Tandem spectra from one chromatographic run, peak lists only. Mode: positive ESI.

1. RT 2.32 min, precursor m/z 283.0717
x:91.0561, i:6.7
x:93.0656, i:7.3
x:103.0526, i:39.2
x:111.0742, i:7.3
x:120.0826, i:100.0
x:121.0828, i:8.5
x:125.0688, i:9.7
x:134.0618, i:5.6
x:134.0946, i:13.9
x:136.0389, i:10.5
x:136.0761, i:10.5
x:146.0584, i:7.5
x:147.0450, i:13.1
x:151.0754, i:5.7
x:169.0843, i:6.2
x:174.0497, i:7.3
x:183.0903, i:6.1
x:185.0483, i:9.7

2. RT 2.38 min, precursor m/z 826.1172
x:126.0542, i:4.3
x:137.0599, i:2.7
x:138.0558, i:7.9
x:162.0582, i:3.4
x:163.0558, i:4.2
x:168.0650, i:8.7
x:186.0739, i:4.0
x:188.0701, i:61.4
x:189.0775, i:13.2
x:204.0858, i:3.7
x:205.0964, i:24.6
x:206.1020, i:4.1
x:289.0978, i:3.2
x:292.0898, i:3.0
x:366.1379, i:5.3
x:621.9541, i:2.8
x:622.0303, i:100.0
x:623.0455, i:10.0

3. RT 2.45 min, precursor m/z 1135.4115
x:145.0723, i:4.9
x:163.0570, i:6.9
x:167.0328, i:5.3
x:186.0757, i:8.9
x:204.0840, i:26.9
x:205.0940, i:8.0
x:206.0880, i:7.6
x:274.0924, i:79.0
x:275.0950, i:26.3
x:292.1014, i:100.0
x:293.1027, i:13.8
x:366.1381, i:62.8
x:367.1503, i:9.9
x:454.1604, i:16.4
x:528.2009, i:5.2
x:657.2357, i:46.9
x:658.2413, i:20.5
x:1077.4274, i:11.4

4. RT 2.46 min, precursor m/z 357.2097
x:115.0879, i:7.4
x:131.0682, i:8.1
x:132.0835, i:10.7
x:134.0604, i:8.9
x:134.0945, i:7.2
x:138.0896, i:8.0
x:140.0613, i:9.6
x:143.0754, i:7.9
x:158.0857, i:10.4
x:159.0896, i:8.1
x:163.0744, i:6.9
x:178.0725, i:100.0
x:179.0753, i:15.1
x:181.0549, i:8.1
x:181.0900, i:9.7
x:208.1090, i:7.0
x:224.0782, i:23.3
x:225.0845, i:8.4

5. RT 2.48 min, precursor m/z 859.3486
x:138.0565, i:6.7
x:163.0581, i:43.9
x:168.0657, i:13.2
x:173.0903, i:19.0
x:204.0860, i:100.0
x:205.0902, i:12.8
x:274.0918, i:25.2
x:292.1042, i:9.3
x:325.1128, i:16.8
x:366.1434, i:46.9
x:367.1392, i:9.3
x:454.2250, i:9.6
x:454.7198, i:5.8
x:528.1957, i:10.0
x:529.1955, i:6.9
x:532.2621, i:10.3
x:704.3468, i:54.6
x:705.3517, i:16.3

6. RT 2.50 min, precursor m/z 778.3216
x:127.0402, i:15.3
x:138.0501, i:8.9
x:163.0610, i:48.7
x:169.0702, i:7.3
x:173.0914, i:42.6
x:186.0749, i:12.7
x:204.0846, i:100.0
x:329.1868, i:10.7
x:366.1424, i:29.8
x:396.1733, i:7.0
x:501.2644, i:14.2
x:528.1751, i:6.8
x:532.2649, i:9.7
x:536.2716, i:7.9
x:548.2326, i:6.9
x:609.2695, i:7.6
x:704.3332, i:34.0
x:776.3718, i:8.2

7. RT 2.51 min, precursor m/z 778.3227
x:126.0550, i:7.5
x:138.0567, i:7.0
x:145.0481, i:12.8
x:163.0599, i:29.8
x:168.0665, i:12.6
x:173.0899, i:21.0
x:186.0758, i:7.6
x:204.0868, i:100.0
x:205.0850, i:8.4
x:274.1351, i:10.9
x:275.1383, i:4.7
x:366.1383, i:20.3
x:431.2041, i:8.3
x:454.2198, i:5.6
x:501.2745, i:8.9
x:532.2562, i:12.6
x:704.3453, i:27.6
x:705.3470, i:16.8

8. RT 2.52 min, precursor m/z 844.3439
x:138.0566, i:5.8
x:145.0514, i:24.7
x:163.0589, i:53.6
x:168.0676, i:12.6
x:173.0908, i:32.8
x:186.0746, i:5.1
x:204.0857, i:100.0
x:205.0917, i:9.2
x:241.0727, i:5.4
x:274.1370, i:11.4
x:295.1096, i:13.2
x:325.1152, i:11.0
x:366.1394, i:24.3
x:454.2206, i:7.9
x:528.1850, i:12.5
x:532.2601, i:9.0
x:704.3417, i:48.0
x:705.3508, i:16.7

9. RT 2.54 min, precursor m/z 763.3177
x:127.0379, i:6.8
x:138.0547, i:10.0
x:145.0489, i:8.5
x:163.0595, i:41.4
x:168.0649, i:14.8
x:173.0905, i:24.7
x:186.0754, i:13.2
x:204.0858, i:100.0
x:205.0906, i:11.3
x:274.1408, i:12.3
x:295.1024, i:6.4
x:366.1395, i:23.4
x:431.2151, i:7.2
x:501.2661, i:13.2
x:528.2014, i:6.8
x:532.2587, i:15.1
x:704.3429, i:40.9
x:705.3480, i:14.0

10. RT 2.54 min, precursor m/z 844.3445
x:116.0731, i:6.6
x:126.0565, i:6.9
x:138.0532, i:8.7
x:145.0472, i:5.9
x:163.0595, i:38.9
x:168.0622, i:8.6
x:173.0897, i:19.8
x:204.0868, i:100.0
x:274.1371, i:11.7
x:295.1020, i:10.8
x:325.1104, i:14.4
x:366.1400, i:24.2
x:501.2689, i:8.6
x:528.1982, i:11.6
x:532.2604, i:7.0
x:535.2469, i:6.1
x:704.3531, i:42.0
x:705.3551, i:10.0

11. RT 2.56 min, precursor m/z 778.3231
x:127.0402, i:8.7
x:145.0490, i:8.9
x:163.0603, i:33.1
x:168.0665, i:7.1
x:173.0921, i:29.1
x:186.0757, i:10.4
x:204.0862, i:100.0
x:205.0914, i:9.4
x:274.1382, i:10.9
x:366.1391, i:20.9
x:367.1406, i:4.9
x:431.2090, i:8.3
x:454.2243, i:6.5
x:501.2682, i:7.7
x:528.1832, i:6.8
x:532.2615, i:11.1
x:704.3458, i:34.0
x:705.3478, i:13.8

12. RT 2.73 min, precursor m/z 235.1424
x:94.0514, i:5.1
x:95.0618, i:9.5
x:106.0674, i:8.1
x:108.0517, i:5.3
x:110.0721, i:100.0
x:116.0031, i:6.2
x:120.0785, i:7.5
x:130.0483, i:5.1
x:138.0677, i:11.0
x:143.0903, i:8.0
x:164.1226, i:14.7
x:178.1324, i:20.2
x:179.1384, i:5.8
x:184.0967, i:7.0
x:188.0698, i:8.3
x:189.0684, i:7.1
x:190.1315, i:8.7
x:223.1516, i:8.0

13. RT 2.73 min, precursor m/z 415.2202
x:129.0957, i:5.9
x:130.0945, i:5.5
x:155.0828, i:10.5
x:166.0594, i:8.3
x:183.1496, i:9.7
x:184.1062, i:7.4
x:186.1202, i:6.9
x:187.1079, i:100.0
x:188.1066, i:10.2
x:201.1219, i:40.7
x:211.1050, i:8.7
x:213.1577, i:7.6
x:215.1414, i:5.3
x:227.0799, i:6.0
x:229.1181, i:8.8
x:229.1512, i:21.3
x:311.1654, i:5.7
x:413.2335, i:9.6

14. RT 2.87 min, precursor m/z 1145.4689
x:204.0889, i:7.6
x:233.1469, i:29.1
x:348.1606, i:6.1
x:366.1358, i:7.7
x:366.1646, i:7.5
x:479.2543, i:8.1
x:480.2345, i:5.5
x:497.2593, i:100.0
x:498.2638, i:39.1
x:499.2773, i:6.8
x:539.2672, i:7.1
x:659.3112, i:29.1
x:660.3116, i:10.3
x:821.3583, i:16.4
x:821.3852, i:15.6
x:822.3704, i:9.9
x:983.4115, i:7.7
x:1145.4572, i:17.9

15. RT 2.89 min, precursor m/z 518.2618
x:86.0969, i:10.9
x:116.0688, i:11.1
x:131.0614, i:8.8
x:147.0821, i:10.6
x:167.1172, i:9.7
x:175.0997, i:8.3
x:175.1237, i:7.8
x:181.0976, i:52.4
x:184.0761, i:19.5
x:195.1134, i:18.2
x:199.1431, i:10.1
x:209.0916, i:76.0
x:212.1026, i:7.8
x:213.1250, i:100.0
x:214.1257, i:17.7
x:268.0799, i:9.1
x:306.1453, i:10.1
x:310.1695, i:35.1

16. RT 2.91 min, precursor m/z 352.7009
x:84.0790, i:4.6
x:120.0789, i:8.1
x:136.0603, i:76.7
x:140.0678, i:6.7
x:146.0573, i:5.8
x:158.0911, i:7.4
x:159.0714, i:5.0
x:159.1108, i:13.7
x:175.1210, i:8.5
x:185.0865, i:17.0
x:188.0701, i:5.1
x:202.1092, i:21.4
x:211.0931, i:4.5
x:215.1392, i:5.6
x:220.1173, i:100.0
x:221.1192, i:17.8
x:259.1317, i:4.6
x:276.1636, i:7.0

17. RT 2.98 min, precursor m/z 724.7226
x:100.0762, i:30.5
x:100.1108, i:8.4
x:101.0805, i:7.0
x:118.0872, i:8.5
x:126.0941, i:6.3
x:144.1014, i:100.0
x:145.1023, i:5.7
x:146.1088, i:6.5
x:163.0649, i:4.3
x:201.0788, i:4.5
x:231.1123, i:10.7
x:275.1436, i:5.3
x:299.1763, i:6.7
x:310.1750, i:20.2
x:337.1698, i:4.6
x:401.1956, i:4.5
x:602.3254, i:4.4
x:722.3667, i:5.3

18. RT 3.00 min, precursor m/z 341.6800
x:86.0966, i:13.5
x:110.0716, i:100.0
x:111.0758, i:5.8
x:156.0770, i:9.4
x:176.0835, i:5.4
x:181.1064, i:6.6
x:207.0887, i:8.1
x:212.0915, i:5.3
x:221.1039, i:11.7
x:249.0994, i:9.8
x:252.1095, i:13.7
x:253.0951, i:7.7
x:261.0979, i:5.7
x:267.1085, i:13.2
x:288.1096, i:7.4
x:296.1346, i:4.8
x:306.1201, i:14.2
x:324.1302, i:20.9

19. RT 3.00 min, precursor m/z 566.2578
x:84.0460, i:5.6
x:102.0548, i:18.1
x:127.0407, i:4.5
x:129.0686, i:6.2
x:136.0728, i:10.3
x:201.0868, i:100.0
x:202.0842, i:7.1
x:219.0974, i:23.5
x:258.1057, i:8.0
x:329.1457, i:4.2
x:337.1979, i:6.9
x:365.1983, i:4.4
x:421.1731, i:7.3
x:422.2112, i:5.5
x:465.2499, i:5.4
x:466.2650, i:4.3
x:493.2456, i:5.1
x:566.2621, i:4.2

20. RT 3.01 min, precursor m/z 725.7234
x:83.0477, i:6.8
x:85.0630, i:5.3
x:100.0753, i:47.9
x:118.0861, i:11.5
x:126.0924, i:7.1
x:144.1016, i:100.0
x:145.1026, i:9.8
x:162.1154, i:5.8
x:201.0936, i:5.3
x:204.0882, i:5.4
x:213.1249, i:7.9
x:217.1186, i:19.0
x:301.1241, i:5.1
x:304.1507, i:5.5
x:310.1790, i:10.8
x:430.1939, i:4.9
x:490.1966, i:5.2
x:508.2153, i:6.7

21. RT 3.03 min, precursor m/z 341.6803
x:86.0970, i:10.4
x:110.0719, i:100.0
x:111.0735, i:6.8
x:156.0747, i:7.4
x:159.0795, i:5.6
x:166.0858, i:4.9
x:181.1095, i:6.3
x:207.0862, i:10.0
x:221.1021, i:5.7
x:235.0765, i:4.7
x:249.0985, i:11.0
x:252.1090, i:14.1
x:253.0930, i:11.3
x:267.1079, i:5.1
x:270.1196, i:4.6
x:288.1090, i:13.3
x:306.1231, i:16.1
x:324.1271, i:13.8

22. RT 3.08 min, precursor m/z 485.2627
x:84.0434, i:5.0
x:86.0981, i:7.4
x:116.0695, i:4.2
x:136.0755, i:6.8
x:139.0858, i:6.1
x:147.0445, i:5.1
x:157.0984, i:20.0
x:157.1346, i:11.8
x:159.0742, i:6.6
x:185.0932, i:15.1
x:185.1268, i:23.5
x:197.1313, i:5.2
x:205.0953, i:4.5
x:215.1396, i:100.0
x:216.1401, i:7.5
x:239.1160, i:9.3
x:240.0990, i:7.0
x:302.1718, i:15.1

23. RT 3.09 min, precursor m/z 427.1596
x:84.0816, i:4.1
x:86.0994, i:4.9
x:98.0451, i:3.7
x:110.0693, i:7.6
x:120.0809, i:5.5
x:134.0596, i:4.2
x:141.1031, i:3.7
x:150.0776, i:100.0
x:151.0802, i:15.6
x:183.1525, i:3.6
x:187.1078, i:16.8
x:192.0683, i:3.5
x:195.0840, i:3.8
x:197.1319, i:4.8
x:215.1046, i:7.9
x:215.1359, i:6.5
x:244.1134, i:3.7
x:321.1921, i:3.7

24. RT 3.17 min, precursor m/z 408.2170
x:120.0790, i:22.4
x:143.1188, i:50.1
x:158.0931, i:24.0
x:161.0925, i:43.7
x:171.1135, i:57.8
x:185.1288, i:34.5
x:186.0898, i:38.1
x:187.0713, i:54.2
x:230.1403, i:25.9
x:258.1095, i:100.0
x:286.1394, i:90.4
x:300.1534, i:48.5
x:323.1983, i:71.7
x:329.1815, i:29.0
x:343.1943, i:24.2
x:357.1773, i:79.6
x:371.1949, i:47.9
x:406.1136, i:22.0

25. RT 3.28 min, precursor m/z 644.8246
x:186.0861, i:18.3
x:186.1224, i:16.1
x:197.0929, i:14.6
x:214.1185, i:100.0
x:215.1210, i:13.5
x:232.1389, i:26.1
x:285.1542, i:36.0
x:301.1140, i:13.8
x:345.2246, i:13.6
x:383.1559, i:13.8
x:400.1827, i:20.8
x:416.2612, i:17.0
x:430.1564, i:18.7
x:512.2020, i:15.8
x:529.2264, i:32.9
x:602.3251, i:22.8
x:628.2940, i:18.0
x:644.8292, i:12.0

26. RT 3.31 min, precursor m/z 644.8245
x:186.0881, i:19.6
x:186.1242, i:15.2
x:197.0940, i:9.1
x:214.1191, i:100.0
x:215.1196, i:10.6
x:232.1391, i:23.8
x:245.0753, i:10.2
x:285.1545, i:22.5
x:301.1156, i:11.4
x:316.1132, i:11.4
x:383.1560, i:16.8
x:400.1844, i:20.5
x:416.2605, i:15.3
x:430.1582, i:16.9
x:512.2003, i:9.2
x:529.2252, i:26.9
x:602.3231, i:14.1
x:628.2913, i:9.0

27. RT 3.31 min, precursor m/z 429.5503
x:86.0972, i:5.2
x:104.1066, i:4.4
x:120.0862, i:6.7
x:155.0829, i:5.0
x:158.0946, i:9.3
x:177.0569, i:5.6
x:184.0732, i:8.1
x:185.1656, i:12.5
x:186.1150, i:4.8
x:186.1668, i:5.4
x:187.1083, i:4.3
x:187.1445, i:6.0
x:213.1230, i:6.8
x:215.1380, i:100.0
x:216.1421, i:21.7
x:244.0920, i:6.5
x:244.1694, i:4.4
x:303.1262, i:4.9

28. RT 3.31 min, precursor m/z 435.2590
x:110.0763, i:11.6
x:116.0720, i:31.7
x:147.1129, i:13.8
x:185.1645, i:100.0
x:186.1223, i:12.2
x:187.0806, i:9.9
x:204.1366, i:10.3
x:213.1207, i:10.7
x:213.1592, i:25.0
x:227.1002, i:19.5
x:269.0388, i:9.5
x:301.1569, i:15.8
x:311.2081, i:11.8
x:318.1750, i:25.3
x:339.1678, i:10.7
x:366.1563, i:12.4
x:375.2309, i:9.9
x:431.2610, i:10.4

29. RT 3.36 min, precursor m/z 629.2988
x:116.0716, i:11.3
x:129.1017, i:3.5
x:177.0513, i:3.4
x:181.0970, i:5.0
x:182.0883, i:3.8
x:190.0497, i:4.2
x:191.0793, i:3.1
x:198.1258, i:3.5
x:207.0647, i:3.9
x:213.1240, i:100.0
x:214.1281, i:11.9
x:215.1278, i:5.0
x:268.0826, i:3.5
x:310.1799, i:4.9
x:339.1767, i:3.2
x:439.1791, i:3.5
x:477.1965, i:3.1
x:539.2780, i:3.8

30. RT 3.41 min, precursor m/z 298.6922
x:93.0421, i:7.9
x:95.0590, i:10.7
x:107.0508, i:9.2
x:110.0716, i:100.0
x:111.0769, i:9.9
x:134.0924, i:11.3
x:145.0279, i:41.2
x:151.0802, i:11.1
x:156.0764, i:15.0
x:177.0552, i:86.5
x:178.0603, i:9.0
x:178.1381, i:20.8
x:195.0909, i:9.7
x:211.1221, i:8.9
x:223.1633, i:15.9
x:234.1263, i:14.2
x:239.1120, i:10.2
x:251.1537, i:17.8

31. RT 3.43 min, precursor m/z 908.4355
x:208.0600, i:5.3
x:229.1142, i:6.6
x:246.1437, i:13.7
x:261.1250, i:9.6
x:340.1774, i:5.2
x:375.1889, i:5.9
x:381.1498, i:5.0
x:385.1664, i:5.2
x:389.1800, i:18.9
x:409.2033, i:5.5
x:472.2496, i:5.7
x:489.2324, i:5.7
x:493.2797, i:17.3
x:494.2769, i:11.8
x:506.2613, i:100.0
x:507.2617, i:16.8
x:508.2769, i:6.5
x:908.4252, i:23.5

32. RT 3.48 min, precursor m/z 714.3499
x:174.0573, i:2.8
x:177.0572, i:3.4
x:207.0634, i:6.7
x:208.0605, i:3.7
x:213.1276, i:2.1
x:227.0988, i:2.5
x:229.1523, i:3.5
x:253.1073, i:2.3
x:270.1527, i:2.2
x:285.1532, i:2.4
x:464.2472, i:4.5
x:473.2232, i:2.4
x:493.2807, i:100.0
x:494.2821, i:43.0
x:495.2840, i:10.9

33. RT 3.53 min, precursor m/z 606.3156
x:116.0720, i:8.8
x:136.0735, i:21.2
x:169.1344, i:14.1
x:177.0551, i:12.6
x:187.1431, i:16.6
x:215.1376, i:100.0
x:244.1308, i:36.7
x:251.1396, i:10.6
x:265.1152, i:24.0
x:265.1528, i:25.6
x:281.1462, i:8.8
x:283.1646, i:10.5
x:293.1126, i:25.9
x:293.1459, i:8.3
x:295.1632, i:12.4
x:313.1796, i:11.7
x:323.1675, i:12.5
x:341.1649, i:7.9

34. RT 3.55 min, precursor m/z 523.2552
x:112.0866, i:8.8
x:116.0744, i:8.3
x:145.0308, i:10.6
x:162.0517, i:8.5
x:173.1295, i:8.9
x:177.0544, i:100.0
x:178.0576, i:27.2
x:199.1083, i:9.0
x:201.0888, i:10.5
x:201.1228, i:17.9
x:213.1231, i:80.1
x:217.1143, i:9.5
x:265.1522, i:16.8
x:267.1169, i:24.7
x:270.1454, i:9.5
x:300.1589, i:11.2
x:326.2058, i:8.1
x:446.2572, i:14.8

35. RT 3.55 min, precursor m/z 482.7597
x:86.0978, i:8.0
x:143.1165, i:5.8
x:156.0770, i:7.3
x:175.1194, i:7.3
x:184.0730, i:13.6
x:185.1681, i:6.0
x:187.1437, i:100.0
x:188.1489, i:5.9
x:213.1246, i:8.5
x:215.1373, i:61.2
x:216.1416, i:5.7
x:223.1134, i:9.1
x:229.1551, i:6.4
x:251.1043, i:6.2
x:251.1338, i:5.7
x:319.1564, i:7.5
x:396.1933, i:6.3
x:425.2119, i:16.2

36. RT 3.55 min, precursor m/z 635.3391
x:116.0693, i:15.3
x:120.0809, i:16.1
x:147.0770, i:13.2
x:156.0770, i:6.7
x:178.0586, i:7.0
x:187.1441, i:8.8
x:199.1443, i:41.1
x:213.1193, i:8.1
x:215.1413, i:13.6
x:227.1398, i:39.2
x:228.1422, i:8.0
x:261.1610, i:6.4
x:263.1399, i:100.0
x:265.1559, i:11.0
x:293.1542, i:14.1
x:295.1668, i:24.6
x:323.1571, i:20.6
x:374.2143, i:11.6

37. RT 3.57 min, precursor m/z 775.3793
x:147.1113, i:8.9
x:186.1234, i:66.3
x:187.1204, i:5.1
x:214.1185, i:100.0
x:215.1262, i:12.8
x:243.1332, i:12.7
x:299.2041, i:8.3
x:305.1822, i:12.4
x:327.2010, i:57.4
x:328.1990, i:5.5
x:420.2099, i:27.8
x:454.2330, i:5.5
x:456.2429, i:28.2
x:457.2567, i:5.6
x:666.3414, i:5.4
x:668.8141, i:6.0
x:756.3433, i:5.4
x:775.3739, i:14.2

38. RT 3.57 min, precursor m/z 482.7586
x:86.0957, i:6.3
x:101.0735, i:5.0
x:136.0750, i:6.8
x:175.1186, i:10.9
x:177.0524, i:6.6
x:187.1443, i:100.0
x:188.1436, i:11.1
x:209.0823, i:11.0
x:213.0885, i:6.9
x:215.1397, i:50.7
x:216.1410, i:5.2
x:226.1159, i:6.3
x:229.1578, i:4.9
x:234.1163, i:5.2
x:308.1988, i:7.0
x:396.1902, i:5.1
x:425.2144, i:15.6
x:426.2184, i:4.7

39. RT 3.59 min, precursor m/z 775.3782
x:177.0538, i:8.2
x:186.0914, i:10.1
x:186.1236, i:89.0
x:187.1255, i:10.6
x:213.1254, i:6.7
x:214.1181, i:100.0
x:215.1236, i:19.8
x:218.1517, i:6.7
x:243.1378, i:13.4
x:305.1816, i:13.7
x:327.2033, i:55.2
x:328.2019, i:6.0
x:420.2083, i:20.7
x:456.2469, i:40.0
x:457.2455, i:9.8
x:519.2787, i:9.0
x:627.3016, i:5.9
x:775.3839, i:18.5

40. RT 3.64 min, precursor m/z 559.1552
x:116.0697, i:2.6
x:146.0590, i:3.4
x:147.0618, i:2.7
x:162.0553, i:100.0
x:163.0579, i:7.8
x:172.0361, i:2.0
x:177.0575, i:4.0
x:190.0496, i:30.7
x:191.0505, i:6.1
x:208.0613, i:16.7
x:213.1296, i:2.4
x:215.1423, i:2.1
x:221.1292, i:3.0
x:251.1421, i:5.6
x:262.0763, i:2.5
x:269.1502, i:5.5
x:270.0757, i:3.0
x:334.0906, i:2.4

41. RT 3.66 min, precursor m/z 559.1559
x:109.0301, i:3.2
x:137.0771, i:2.5
x:146.0591, i:2.4
x:162.0547, i:100.0
x:163.0576, i:13.9
x:173.0919, i:2.6
x:177.0554, i:8.8
x:181.0531, i:3.6
x:187.1525, i:2.9
x:190.0504, i:19.5
x:191.0526, i:4.0
x:208.0618, i:18.3
x:215.1366, i:2.4
x:221.1269, i:3.0
x:229.1549, i:3.0
x:251.1374, i:5.5
x:269.1510, i:5.1
x:279.1352, i:3.8

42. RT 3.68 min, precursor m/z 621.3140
x:116.0719, i:14.7
x:120.0821, i:11.3
x:177.0533, i:10.2
x:222.0965, i:15.8
x:263.1397, i:30.6
x:265.1545, i:10.1
x:295.1657, i:14.3
x:313.1763, i:9.3
x:335.1822, i:9.3
x:393.9706, i:17.2
x:413.9776, i:13.6
x:415.9719, i:14.1
x:455.9892, i:21.7
x:475.9949, i:19.5
x:477.9884, i:36.4
x:540.0074, i:100.0
x:541.0073, i:8.9
x:558.0146, i:25.7

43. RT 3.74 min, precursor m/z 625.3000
x:177.0545, i:3.8
x:187.1069, i:20.8
x:222.0963, i:5.8
x:235.1038, i:3.5
x:274.1178, i:6.1
x:292.1292, i:5.3
x:335.1775, i:3.3
x:411.2050, i:3.8
x:415.9667, i:3.2
x:455.9919, i:3.8
x:475.9964, i:4.6
x:477.9926, i:8.0
x:540.0048, i:11.3
x:541.0103, i:5.4
x:558.0229, i:4.7
x:621.9228, i:3.4
x:622.0279, i:100.0
x:623.0305, i:30.6

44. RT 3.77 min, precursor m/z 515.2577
x:104.0521, i:16.6
x:120.0810, i:21.1
x:177.0556, i:4.4
x:191.1175, i:6.5
x:199.1080, i:4.5
x:206.0989, i:25.0
x:207.1046, i:7.1
x:248.1621, i:10.0
x:251.1207, i:100.0
x:252.1242, i:16.6
x:253.1158, i:5.0
x:279.1175, i:27.4
x:280.1207, i:4.7
x:288.1336, i:8.2
x:350.1510, i:5.9
x:428.2499, i:6.1
x:446.2638, i:47.9
x:447.2680, i:9.2

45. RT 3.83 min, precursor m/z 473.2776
x:86.0962, i:10.9
x:104.0528, i:6.2
x:110.0682, i:7.3
x:116.0725, i:5.4
x:130.0464, i:5.8
x:145.0331, i:6.6
x:147.0445, i:10.3
x:172.1168, i:24.4
x:177.0520, i:13.6
x:183.1444, i:5.4
x:187.1422, i:23.6
x:197.1336, i:6.1
x:215.1362, i:13.3
x:217.0739, i:5.8
x:217.1404, i:34.7
x:229.1531, i:100.0
x:230.1561, i:8.4
x:263.1364, i:5.8

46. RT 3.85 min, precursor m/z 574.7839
x:102.0536, i:10.1
x:118.0863, i:27.5
x:120.0817, i:92.7
x:169.0983, i:10.3
x:177.0550, i:12.2
x:186.1228, i:100.0
x:187.1263, i:19.6
x:207.0647, i:14.1
x:214.1171, i:60.4
x:215.1389, i:23.1
x:229.1512, i:16.8
x:258.1098, i:13.0
x:263.1405, i:13.0
x:265.1530, i:65.6
x:301.1087, i:14.4
x:312.1873, i:53.4
x:327.2024, i:31.2
x:429.1606, i:10.1

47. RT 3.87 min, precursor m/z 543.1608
x:86.0979, i:4.3
x:110.0712, i:4.6
x:120.0810, i:5.8
x:146.0595, i:100.0
x:147.0583, i:8.8
x:162.0548, i:17.1
x:174.0537, i:33.6
x:175.1179, i:6.2
x:190.0510, i:5.3
x:192.0630, i:15.4
x:197.1280, i:6.6
x:207.0623, i:6.0
x:208.0660, i:5.3
x:227.1210, i:4.3
x:246.0703, i:6.1
x:318.1010, i:5.3
x:380.2379, i:5.1
x:540.3303, i:4.7

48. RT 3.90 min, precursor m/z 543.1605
x:110.0703, i:8.3
x:126.0888, i:12.8
x:130.0684, i:9.1
x:146.0604, i:100.0
x:147.0655, i:15.3
x:162.0546, i:14.4
x:174.0556, i:38.4
x:175.0539, i:8.7
x:175.1098, i:8.0
x:185.1633, i:11.8
x:187.1071, i:8.3
x:192.0705, i:19.2
x:200.1410, i:8.5
x:267.1684, i:8.3
x:269.1286, i:11.5
x:289.1801, i:8.1
x:297.1418, i:14.1
x:348.8366, i:10.3

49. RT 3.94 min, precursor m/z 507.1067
x:120.0798, i:4.7
x:121.0851, i:5.0
x:136.0767, i:5.9
x:143.1156, i:5.1
x:173.1272, i:4.9
x:195.0875, i:4.6
x:212.1014, i:4.9
x:213.1554, i:5.1
x:214.1637, i:5.7
x:215.1390, i:11.3
x:223.1160, i:4.7
x:228.0466, i:100.0
x:229.0502, i:14.3
x:230.0413, i:4.8
x:255.1421, i:5.3
x:256.0403, i:19.4
x:257.0447, i:5.8
x:331.0776, i:14.5

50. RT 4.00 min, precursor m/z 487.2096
x:145.0297, i:37.0
x:146.0716, i:8.1
x:147.0440, i:9.6
x:147.1201, i:9.7
x:173.1261, i:24.5
x:177.0544, i:100.0
x:177.0897, i:8.0
x:178.0569, i:14.7
x:190.0512, i:9.6
x:205.0829, i:9.5
x:223.1453, i:9.9
x:229.1561, i:9.8
x:241.1587, i:8.3
x:250.1409, i:10.8
x:258.1202, i:8.7
x:293.1575, i:7.7
x:309.2241, i:10.7
x:311.1855, i:11.7

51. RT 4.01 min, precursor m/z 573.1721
x:85.0299, i:2.4
x:110.0674, i:2.4
x:120.0776, i:4.4
x:146.0584, i:2.9
x:162.0546, i:100.0
x:163.0594, i:7.2
x:175.0397, i:11.9
x:181.0500, i:2.7
x:190.0489, i:27.3
x:191.0524, i:5.2
x:204.0632, i:2.6
x:207.0646, i:39.0
x:208.0631, i:9.9
x:215.1406, i:4.5
x:222.0759, i:9.3
x:223.0792, i:3.9
x:262.0744, i:3.6
x:312.1851, i:2.9

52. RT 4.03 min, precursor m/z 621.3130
x:116.0688, i:15.8
x:120.0816, i:15.4
x:218.1008, i:88.2
x:219.1032, i:13.1
x:263.1397, i:41.5
x:313.1781, i:16.5
x:331.1867, i:71.6
x:332.1886, i:13.0
x:351.9601, i:11.2
x:359.1768, i:21.1
x:393.9687, i:17.6
x:413.9788, i:11.5
x:455.9862, i:19.5
x:475.9913, i:28.4
x:477.9879, i:39.1
x:540.0029, i:100.0
x:541.0122, i:15.2
x:558.0157, i:30.0

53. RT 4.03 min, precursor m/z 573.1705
x:120.0797, i:2.8
x:133.1009, i:2.4
x:146.0577, i:4.0
x:147.0449, i:4.0
x:162.0540, i:100.0
x:163.0578, i:8.5
x:163.1096, i:2.6
x:175.0376, i:18.3
x:177.0569, i:2.6
x:190.0493, i:40.0
x:207.0645, i:26.8
x:208.0587, i:16.5
x:209.0614, i:3.6
x:215.1414, i:3.4
x:222.0763, i:11.2
x:270.0773, i:2.6
x:293.1741, i:2.4
x:316.0745, i:2.7

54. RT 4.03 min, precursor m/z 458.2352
x:86.0961, i:9.4
x:103.0564, i:7.6
x:110.0684, i:7.1
x:120.0797, i:100.0
x:129.1019, i:9.9
x:130.0822, i:17.8
x:147.1098, i:15.2
x:167.0738, i:6.7
x:177.0547, i:42.9
x:178.0594, i:7.0
x:184.0737, i:8.1
x:200.1407, i:7.2
x:217.0960, i:14.3
x:229.1517, i:14.0
x:230.0763, i:30.0
x:231.1157, i:7.0
x:383.1631, i:7.3
x:456.1755, i:7.6

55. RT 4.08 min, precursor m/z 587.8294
x:116.0710, i:37.4
x:147.1110, i:19.6
x:166.0490, i:63.7
x:187.1434, i:100.0
x:188.1472, i:12.9
x:213.1252, i:14.4
x:215.1361, i:43.1
x:261.1620, i:11.1
x:263.1432, i:27.1
x:295.1685, i:39.9
x:297.1631, i:13.4
x:323.1560, i:28.0
x:329.1767, i:30.4
x:457.1950, i:17.1
x:541.2592, i:15.6
x:585.2928, i:89.8
x:586.2379, i:12.2
x:586.2943, i:60.5

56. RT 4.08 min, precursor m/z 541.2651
x:95.0827, i:10.4
x:126.0562, i:10.2
x:130.0699, i:8.2
x:133.0732, i:8.1
x:136.0800, i:8.2
x:138.0573, i:10.9
x:144.1018, i:27.7
x:147.0459, i:13.5
x:166.0521, i:40.0
x:172.0417, i:11.0
x:177.0566, i:18.8
x:188.1454, i:9.4
x:251.1037, i:12.3
x:251.1389, i:100.0
x:252.1412, i:19.1
x:252.1691, i:14.4
x:273.1161, i:9.8
x:541.2654, i:41.1

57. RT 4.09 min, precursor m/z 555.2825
x:108.0443, i:4.1
x:120.0816, i:9.1
x:136.0400, i:100.0
x:137.0426, i:5.1
x:147.9857, i:3.4
x:162.0591, i:3.6
x:170.1143, i:4.3
x:175.0322, i:3.9
x:177.0551, i:3.9
x:187.1107, i:4.1
x:221.1282, i:12.8
x:249.1227, i:3.9
x:265.1555, i:16.3
x:266.1571, i:5.1
x:293.1458, i:5.8
x:511.2666, i:6.3
x:512.2571, i:3.6
x:555.2898, i:7.4

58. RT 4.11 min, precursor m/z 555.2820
x:120.0809, i:6.7
x:127.0409, i:7.3
x:136.0393, i:100.0
x:137.0412, i:8.2
x:146.0572, i:10.5
x:147.0487, i:8.4
x:151.0849, i:5.2
x:162.0535, i:5.5
x:177.0576, i:12.0
x:185.0951, i:9.8
x:213.1192, i:5.8
x:221.1276, i:12.6
x:265.1549, i:14.5
x:267.1710, i:5.3
x:295.1632, i:10.0
x:299.1371, i:5.9
x:511.2493, i:6.6
x:555.2879, i:7.9

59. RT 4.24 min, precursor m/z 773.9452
x:97.0292, i:2.0
x:126.0251, i:5.7
x:208.0555, i:2.3
x:337.2545, i:3.7
x:355.2641, i:3.3
x:462.2691, i:23.8
x:463.2682, i:5.4
x:464.2660, i:3.1
x:480.1804, i:2.5
x:480.2777, i:100.0
x:481.2800, i:33.5
x:482.2782, i:6.4
x:483.2765, i:3.1
x:498.2869, i:19.3
x:499.2881, i:7.1
x:500.2917, i:3.4
x:516.2694, i:3.0
x:516.3022, i:4.3

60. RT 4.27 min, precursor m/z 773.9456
x:86.0939, i:3.4
x:126.0210, i:8.3
x:207.0634, i:3.4
x:215.1359, i:6.9
x:299.1323, i:2.9
x:311.0835, i:2.9
x:337.2483, i:5.2
x:355.2621, i:2.5
x:462.2682, i:22.3
x:463.2708, i:3.1
x:464.2575, i:2.5
x:480.2763, i:100.0
x:481.2826, i:27.7
x:482.2734, i:6.8
x:498.2897, i:21.9
x:499.2934, i:5.7
x:516.2979, i:8.6
x:518.2964, i:3.2

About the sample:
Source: Mus musculus
Acquired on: maXis
Preparation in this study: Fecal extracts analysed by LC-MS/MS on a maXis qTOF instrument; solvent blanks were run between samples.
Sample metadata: treatment: antibiotics (ampicillin, vancomycin, neomycin, metronidazole) and bile acid gavage; method: maXis qTOF, LC-MS/MS; material: feces
Title: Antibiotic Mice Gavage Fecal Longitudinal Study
